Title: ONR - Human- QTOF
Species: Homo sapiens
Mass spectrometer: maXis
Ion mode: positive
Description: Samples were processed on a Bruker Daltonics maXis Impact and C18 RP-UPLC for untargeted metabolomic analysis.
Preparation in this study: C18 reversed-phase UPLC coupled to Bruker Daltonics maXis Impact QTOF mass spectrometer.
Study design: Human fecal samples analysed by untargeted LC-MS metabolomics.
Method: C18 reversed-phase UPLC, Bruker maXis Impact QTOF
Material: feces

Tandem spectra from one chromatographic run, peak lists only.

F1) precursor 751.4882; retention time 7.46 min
227.203 = 1
228.206 = 1
749.454 = 5
749.956 = 4
751.489 = 100

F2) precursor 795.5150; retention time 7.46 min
227.203 = 1
793.481 = 2
793.982 = 2
795.515 = 100

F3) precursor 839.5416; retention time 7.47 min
227.203 = 1
228.206 = 1
837.507 = 1
838.009 = 1
839.541 = 100

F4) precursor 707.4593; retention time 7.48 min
227.202 = 1
705.425 = 2
705.927 = 1
707.460 = 100

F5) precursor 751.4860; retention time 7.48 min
227.201 = 1
359.297 = 2
749.452 = 1
749.954 = 1
751.486 = 100

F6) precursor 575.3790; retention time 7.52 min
375.201 = 1
573.344 = 1
575.380 = 100

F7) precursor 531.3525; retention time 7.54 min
331.175 = 2
531.353 = 100

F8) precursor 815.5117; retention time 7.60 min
133.086 = 1
813.477 = 1
815.511 = 100

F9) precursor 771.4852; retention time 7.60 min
133.085 = 1
227.201 = 1
771.485 = 100

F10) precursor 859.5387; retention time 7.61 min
133.085 = 1
341.305 = 1
482.322 = 1
857.497 = 1
859.538 = 100

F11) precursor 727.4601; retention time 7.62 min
133.086 = 1
227.201 = 1
385.179 = 1
605.334 = 1
665.352 = 1
724.398 = 1
725.375 = 2
727.460 = 100

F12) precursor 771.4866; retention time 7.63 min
133.086 = 1
734.443 = 1
769.451 = 1
771.486 = 100

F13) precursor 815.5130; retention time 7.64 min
133.087 = 1
227.199 = 1
752.394 = 1
778.468 = 1
778.967 = 1
812.416 = 2
813.485 = 1
815.512 = 100

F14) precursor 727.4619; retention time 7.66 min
133.086 = 1
227.202 = 1
385.179 = 3
485.292 = 1
545.311 = 2
546.313 = 1
605.330 = 3
606.337 = 1
665.353 = 6
666.356 = 2
690.417 = 1
724.399 = 2
725.374 = 13
727.461 = 100

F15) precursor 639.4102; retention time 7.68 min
227.200 = 1
339.226 = 1
357.233 = 1
399.251 = 2
459.273 = 2
517.316 = 1
519.295 = 3
520.299 = 1
577.336 = 2
578.339 = 1
579.316 = 6
580.319 = 2
637.359 = 3
639.410 = 100

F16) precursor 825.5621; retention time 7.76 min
466.335 = 1
488.311 = 1
583.326 = 1
643.356 = 1
703.373 = 1
763.395 = 3
764.397 = 1
765.405 = 1
822.512 = 1
823.004 = 1
823.417 = 13
825.562 = 100

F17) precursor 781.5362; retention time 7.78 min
133.087 = 1
325.276 = 1
721.383 = 1
778.476 = 1
778.979 = 1
779.508 = 1
781.536 = 100

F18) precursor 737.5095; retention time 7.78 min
133.087 = 1
325.278 = 1
497.289 = 1
557.314 = 1
617.337 = 1
677.356 = 2
678.358 = 1
734.452 = 2
734.951 = 1
735.448 = 1
737.509 = 100

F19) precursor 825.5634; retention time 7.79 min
89.061 = 1
133.087 = 1
445.273 = 1
466.336 = 1
583.329 = 1
643.353 = 2
703.374 = 2
704.379 = 1
763.396 = 5
764.395 = 2
822.530 = 1
823.418 = 21
823.531 = 2
825.563 = 100

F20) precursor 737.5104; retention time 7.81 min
133.088 = 1
497.289 = 1
557.316 = 1
617.337 = 1
677.358 = 2
678.363 = 1
734.461 = 2
734.946 = 1
735.448 = 1
735.772 = 1
737.510 = 100

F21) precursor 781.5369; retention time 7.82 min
89.060 = 1
133.087 = 2
177.112 = 1
325.277 = 2
326.280 = 1
661.368 = 1
721.388 = 1
723.398 = 1
777.506 = 1
777.975 = 1
778.500 = 3
778.976 = 1
779.508 = 3
781.536 = 100

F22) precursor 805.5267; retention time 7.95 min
89.059 = 1
133.085 = 1
177.112 = 1
631.342 = 1
689.396 = 1
691.368 = 1
735.449 = 1
749.411 = 2
750.412 = 1
751.392 = 1
803.117 = 1
803.501 = 1
803.999 = 1
805.526 = 100

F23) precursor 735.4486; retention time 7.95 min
89.060 = 1
133.085 = 2
177.114 = 1
227.199 = 1
307.264 = 2
325.274 = 3
557.308 = 1
617.329 = 1
677.352 = 3
678.352 = 1
732.455 = 3
733.463 = 7
733.948 = 1
735.449 = 100

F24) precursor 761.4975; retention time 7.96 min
133.085 = 1
227.198 = 1
645.359 = 1
691.420 = 1
705.374 = 1
732.446 = 1
740.110 = 1
740.447 = 1
740.779 = 1
758.435 = 1
759.466 = 2
759.777 = 1
759.979 = 1
761.497 = 100

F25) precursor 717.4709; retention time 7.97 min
89.059 = 1
133.086 = 1
177.110 = 1
227.198 = 2
228.204 = 1
306.280 = 1
688.418 = 1
688.916 = 1
696.425 = 1
714.413 = 1
715.439 = 1
715.747 = 1
715.948 = 1
717.471 = 100

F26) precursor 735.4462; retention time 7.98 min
133.086 = 2
177.111 = 2
307.260 = 1
325.272 = 3
557.307 = 2
617.327 = 2
677.351 = 3
710.763 = 2
711.093 = 2
711.430 = 2
732.446 = 3
733.460 = 10
733.937 = 2
735.446 = 100

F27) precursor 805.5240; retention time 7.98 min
133.087 = 2
309.253 = 1
369.279 = 2
631.339 = 2
689.380 = 2
691.357 = 3
749.400 = 2
751.382 = 7
776.464 = 1
776.964 = 1
802.482 = 2
803.503 = 4
803.983 = 1
805.523 = 100

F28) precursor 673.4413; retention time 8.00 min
133.085 = 1
220.034 = 14
221.037 = 1
227.198 = 3
228.201 = 2
250.043 = 1
268.055 = 3
286.065 = 2
304.076 = 1
590.389 = 1
644.379 = 1
670.378 = 1
671.414 = 1
673.442 = 100

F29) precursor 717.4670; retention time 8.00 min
89.061 = 1
133.085 = 1
647.389 = 1
688.407 = 1
688.912 = 1
696.080 = 2
696.415 = 2
696.752 = 1
697.086 = 1
714.401 = 1
715.439 = 2
715.747 = 2
715.945 = 1
717.467 = 100

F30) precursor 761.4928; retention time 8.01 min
89.059 = 3
133.084 = 2
177.109 = 2
585.340 = 2
645.351 = 4
691.420 = 2
705.373 = 7
706.377 = 2
732.424 = 3
732.933 = 2
758.440 = 5
758.940 = 3
759.464 = 7
761.493 = 100

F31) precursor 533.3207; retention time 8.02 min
89.058 = 1
109.099 = 1
133.084 = 1
231.208 = 1
255.228 = 14
256.231 = 3
377.207 = 1
457.341 = 2
496.318 = 1
530.325 = 2
531.343 = 5
533.320 = 100

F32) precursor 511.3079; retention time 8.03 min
89.058 = 1
133.083 = 1
174.070 = 1
177.108 = 1
227.197 = 1
255.228 = 19
256.231 = 4
508.295 = 1
508.800 = 1
509.297 = 1
511.308 = 100

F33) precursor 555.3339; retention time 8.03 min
133.097 = 2
147.115 = 3
161.130 = 2
227.197 = 4
231.207 = 11
232.213 = 2
255.228 = 12
369.330 = 5
373.227 = 2
433.249 = 4
493.269 = 10
494.270 = 3
553.289 = 12
555.333 = 100

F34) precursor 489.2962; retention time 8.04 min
89.058 = 1
95.083 = 1
133.085 = 1
255.228 = 24
256.231 = 5
257.233 = 1
413.318 = 1
486.287 = 1
486.792 = 1
487.315 = 2
487.352 = 1
489.296 = 100

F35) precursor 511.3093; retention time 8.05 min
89.058 = 1
133.083 = 1
142.024 = 1
227.199 = 1
255.228 = 18
256.231 = 4
449.282 = 1
508.296 = 1
508.799 = 1
509.293 = 1
511.309 = 100

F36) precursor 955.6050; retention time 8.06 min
255.228 = 3
256.231 = 2
953.475 = 1
953.572 = 1
955.604 = 100

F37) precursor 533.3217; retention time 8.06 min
117.054 = 3
133.082 = 2
142.023 = 3
147.114 = 1
227.198 = 38
228.201 = 3
231.206 = 2
255.228 = 15
256.232 = 3
457.344 = 10
496.323 = 2
530.335 = 4
531.342 = 17
533.322 = 100

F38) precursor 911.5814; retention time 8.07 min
255.229 = 2
256.233 = 1
909.437 = 1
911.581 = 100

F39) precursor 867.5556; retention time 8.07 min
255.229 = 1
256.233 = 1
867.555 = 100

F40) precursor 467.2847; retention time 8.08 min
89.059 = 1
95.084 = 1
133.083 = 2
174.070 = 1
196.083 = 1
218.097 = 1
233.065 = 1
255.229 = 34
256.233 = 6
339.286 = 1
464.278 = 3
464.778 = 3
465.281 = 1
467.285 = 100

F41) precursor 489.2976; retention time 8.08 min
95.085 = 1
133.083 = 1
196.084 = 1
227.198 = 4
255.229 = 19
256.234 = 4
263.044 = 1
319.106 = 3
375.168 = 3
376.169 = 1
486.301 = 2
486.791 = 1
487.316 = 3
489.297 = 100

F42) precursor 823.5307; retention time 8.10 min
255.229 = 1
256.233 = 1
823.531 = 100

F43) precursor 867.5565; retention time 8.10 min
255.229 = 1
256.232 = 1
867.556 = 100

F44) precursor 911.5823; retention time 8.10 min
255.230 = 2
256.232 = 1
909.444 = 1
911.582 = 100

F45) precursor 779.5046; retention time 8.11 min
255.229 = 1
777.525 = 1
779.505 = 100

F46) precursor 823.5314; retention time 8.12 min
255.229 = 1
256.233 = 1
823.532 = 100

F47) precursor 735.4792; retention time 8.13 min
735.480 = 100
735.842 = 1

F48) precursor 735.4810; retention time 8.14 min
255.230 = 1
735.482 = 100

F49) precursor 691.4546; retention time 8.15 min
691.455 = 100
691.806 = 1

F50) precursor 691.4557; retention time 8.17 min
691.456 = 100
691.808 = 2
691.899 = 1

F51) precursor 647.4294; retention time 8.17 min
647.430 = 100
647.770 = 1
647.859 = 1

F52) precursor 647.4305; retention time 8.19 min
419.224 = 1
647.431 = 100

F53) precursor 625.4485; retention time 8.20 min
89.059 = 2
133.085 = 3
255.231 = 100
256.234 = 19
622.025 = 12
623.027 = 3
623.379 = 2

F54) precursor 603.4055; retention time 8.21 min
375.198 = 1
603.406 = 100

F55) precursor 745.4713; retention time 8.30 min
383.277 = 3
384.281 = 1
743.428 = 1
743.943 = 1
745.471 = 100

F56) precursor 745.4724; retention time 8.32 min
133.086 = 1
144.077 = 1
177.113 = 1
383.277 = 4
384.281 = 1
742.461 = 1
742.762 = 1
743.086 = 1
743.429 = 1
743.760 = 1
743.948 = 3
745.472 = 100

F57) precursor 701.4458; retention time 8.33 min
89.060 = 1
133.086 = 1
220.038 = 1
680.065 = 1
698.406 = 1
699.396 = 1
699.739 = 1
699.922 = 3
701.445 = 100

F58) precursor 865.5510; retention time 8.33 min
133.086 = 1
142.026 = 1
171.137 = 2
507.295 = 1
687.408 = 1
747.429 = 1
805.465 = 1
807.452 = 2
808.455 = 1
862.512 = 3
863.006 = 2
863.516 = 7
864.016 = 4
865.551 = 100

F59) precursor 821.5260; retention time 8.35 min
142.027 = 1
171.139 = 2
172.142 = 1
818.491 = 1
818.987 = 1
819.495 = 3
819.993 = 1
821.526 = 100

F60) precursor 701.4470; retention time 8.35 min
89.060 = 1
133.087 = 1
144.077 = 1
166.090 = 1
177.113 = 1
220.038 = 1
688.916 = 1
689.172 = 2
689.421 = 1
698.410 = 1
699.404 = 2
699.736 = 1
699.923 = 12
701.447 = 100

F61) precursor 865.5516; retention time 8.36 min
133.086 = 6
142.027 = 7
227.202 = 7
687.411 = 4
747.443 = 9
803.465 = 5
805.471 = 7
807.454 = 16
808.456 = 8
862.507 = 16
863.006 = 11
863.513 = 38
864.019 = 23
865.549 = 100

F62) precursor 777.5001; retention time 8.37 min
171.139 = 1
661.394 = 1
719.435 = 1
721.417 = 1
774.464 = 1
775.470 = 1
775.967 = 1
777.500 = 100

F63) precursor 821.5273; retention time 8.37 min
133.085 = 1
142.026 = 1
171.138 = 1
172.142 = 1
818.485 = 1
818.986 = 1
819.498 = 4
819.995 = 3
821.526 = 100

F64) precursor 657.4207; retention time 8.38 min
89.060 = 3
102.068 = 1
124.081 = 1
133.087 = 4
144.076 = 2
166.090 = 1
177.113 = 3
188.104 = 1
377.216 = 1
655.386 = 2
655.444 = 1
655.705 = 1
655.898 = 27
657.421 = 100

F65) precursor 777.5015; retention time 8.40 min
171.139 = 1
601.372 = 1
661.400 = 1
719.435 = 1
721.418 = 1
774.460 = 1
775.473 = 2
775.974 = 1
777.502 = 100

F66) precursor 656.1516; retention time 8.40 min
89.060 = 5
124.080 = 2
133.086 = 7
144.077 = 5
166.090 = 4
177.112 = 5
188.105 = 2
221.138 = 2
333.191 = 2
377.217 = 2
644.889 = 2
653.402 = 4
654.398 = 2
656.150 = 100

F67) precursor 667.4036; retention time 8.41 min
133.087 = 7
285.260 = 7
427.284 = 8
487.306 = 12
488.310 = 7
545.345 = 5
547.328 = 20
548.331 = 7
605.374 = 6
607.349 = 42
608.352 = 16
664.429 = 5
665.398 = 27
667.402 = 100

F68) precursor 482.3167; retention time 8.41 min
89.062 = 1
109.102 = 1
133.085 = 1
144.077 = 1
166.092 = 2
227.201 = 4
457.284 = 4
458.289 = 2
479.309 = 2
479.344 = 2
479.813 = 1
480.307 = 2
480.381 = 2
482.316 = 100

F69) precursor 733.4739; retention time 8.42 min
171.139 = 1
731.449 = 1
731.939 = 1
733.474 = 100

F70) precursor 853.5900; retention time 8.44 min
89.059 = 1
133.087 = 2
177.112 = 1
307.266 = 1
731.406 = 1
791.427 = 2
792.425 = 1
808.500 = 1
837.854 = 1
849.558 = 2
850.557 = 4
851.445 = 11
851.557 = 4
853.590 = 100

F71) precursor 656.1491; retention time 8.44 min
89.061 = 8
133.087 = 12
144.078 = 5
177.112 = 6
269.249 = 12
622.883 = 11
623.130 = 20
623.382 = 8
623.632 = 5
636.711 = 4
645.398 = 4
653.424 = 10
654.402 = 8
656.149 = 100

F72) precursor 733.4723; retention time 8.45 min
171.138 = 1
731.451 = 1
731.940 = 1
733.472 = 100

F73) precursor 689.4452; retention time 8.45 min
171.139 = 1
686.405 = 1
687.425 = 1
687.911 = 1
689.446 = 100

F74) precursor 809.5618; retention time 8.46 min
89.060 = 1
133.086 = 3
144.076 = 1
166.090 = 1
177.113 = 1
377.214 = 1
691.403 = 1
751.431 = 1
793.823 = 1
794.156 = 1
805.527 = 2
806.525 = 3
807.528 = 3
809.561 = 100

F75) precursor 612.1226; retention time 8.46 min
89.059 = 6
133.086 = 9
166.090 = 6
177.112 = 6
269.249 = 6
429.298 = 18
430.303 = 6
489.321 = 28
490.322 = 9
549.341 = 34
550.344 = 12
609.363 = 56
610.365 = 26
612.122 = 100

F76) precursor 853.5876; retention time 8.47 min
133.087 = 3
177.112 = 1
307.265 = 2
731.396 = 1
791.425 = 3
792.426 = 2
793.459 = 1
808.163 = 1
808.498 = 1
849.553 = 2
850.553 = 4
851.446 = 16
851.557 = 4
853.588 = 100

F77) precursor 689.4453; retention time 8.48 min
171.138 = 1
687.421 = 1
689.445 = 100

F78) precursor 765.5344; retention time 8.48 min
89.060 = 2
133.086 = 2
144.077 = 1
166.091 = 1
177.112 = 2
188.104 = 1
377.215 = 1
645.364 = 1
705.390 = 1
761.492 = 1
762.501 = 3
763.499 = 4
763.787 = 1
765.534 = 100

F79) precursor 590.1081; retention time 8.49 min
89.060 = 8
133.087 = 10
144.077 = 6
166.089 = 7
177.111 = 10
377.218 = 5
411.363 = 41
412.366 = 9
421.240 = 4
554.373 = 7
554.871 = 5
587.378 = 7
588.360 = 5
590.107 = 100

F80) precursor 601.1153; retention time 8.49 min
89.059 = 7
133.086 = 7
144.077 = 8
166.090 = 3
177.113 = 6
333.188 = 3
347.168 = 3
545.344 = 3
570.354 = 4
598.354 = 3
599.018 = 3
599.373 = 11
599.608 = 3
601.113 = 100

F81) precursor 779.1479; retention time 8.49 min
133.086 = 6
541.351 = 4
601.372 = 7
661.393 = 11
662.395 = 5
719.434 = 5
721.414 = 24
722.418 = 8
775.457 = 4
775.963 = 5
776.469 = 7
776.968 = 5
777.487 = 12
779.146 = 100

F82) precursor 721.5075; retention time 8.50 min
89.059 = 1
133.086 = 2
144.077 = 1
166.089 = 1
177.112 = 1
283.263 = 1
307.262 = 1
663.408 = 1
665.390 = 1
718.477 = 3
719.464 = 3
721.507 = 100

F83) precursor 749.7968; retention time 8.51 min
89.060 = 3
133.085 = 5
144.076 = 3
166.090 = 2
177.033 = 2
177.112 = 3
633.366 = 2
691.403 = 1
693.386 = 6
694.386 = 2
746.463 = 2
747.470 = 4
747.967 = 2
749.796 = 100

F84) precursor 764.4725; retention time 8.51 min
89.060 = 3
133.085 = 4
144.077 = 2
177.112 = 3
188.103 = 2
645.362 = 2
705.387 = 3
720.444 = 2
749.465 = 2
749.794 = 2
761.499 = 14
762.117 = 2
762.500 = 6
764.470 = 100

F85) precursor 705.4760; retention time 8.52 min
89.059 = 1
133.085 = 2
144.077 = 1
177.112 = 1
220.036 = 2
527.335 = 2
587.355 = 2
647.377 = 4
648.381 = 2
701.938 = 4
702.439 = 5
702.932 = 1
703.442 = 2
705.475 = 100

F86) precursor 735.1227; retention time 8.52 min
89.059 = 2
133.086 = 4
144.077 = 2
166.090 = 2
177.112 = 2
188.103 = 1
377.213 = 1
731.442 = 2
731.937 = 2
732.442 = 4
732.777 = 1
732.943 = 2
733.464 = 6
735.119 = 100

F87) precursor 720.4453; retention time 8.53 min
89.060 = 3
133.086 = 4
144.076 = 2
166.090 = 2
177.113 = 2
188.104 = 1
333.189 = 1
377.213 = 2
421.240 = 1
716.946 = 1
717.471 = 9
718.475 = 3
718.763 = 1
720.444 = 100

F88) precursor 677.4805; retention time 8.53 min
133.086 = 1
177.113 = 1
283.264 = 1
495.403 = 1
619.349 = 1
674.453 = 2
675.438 = 3
677.480 = 100

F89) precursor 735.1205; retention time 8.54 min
89.059 = 2
133.086 = 4
144.076 = 2
166.090 = 3
177.112 = 2
188.103 = 2
377.215 = 1
720.105 = 1
731.439 = 2
731.939 = 2
732.446 = 4
732.945 = 3
733.470 = 8
735.119 = 100

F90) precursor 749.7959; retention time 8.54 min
89.059 = 2
133.086 = 5
166.090 = 4
177.112 = 2
691.402 = 3
693.386 = 6
705.435 = 6
705.769 = 6
706.101 = 4
734.784 = 3
746.464 = 4
747.470 = 10
747.970 = 6
749.794 = 100

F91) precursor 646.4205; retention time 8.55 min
283.263 = 2
343.195 = 2
501.305 = 2
629.630 = 2
642.890 = 2
643.394 = 4
644.392 = 3
644.423 = 3
644.891 = 2
646.422 = 100
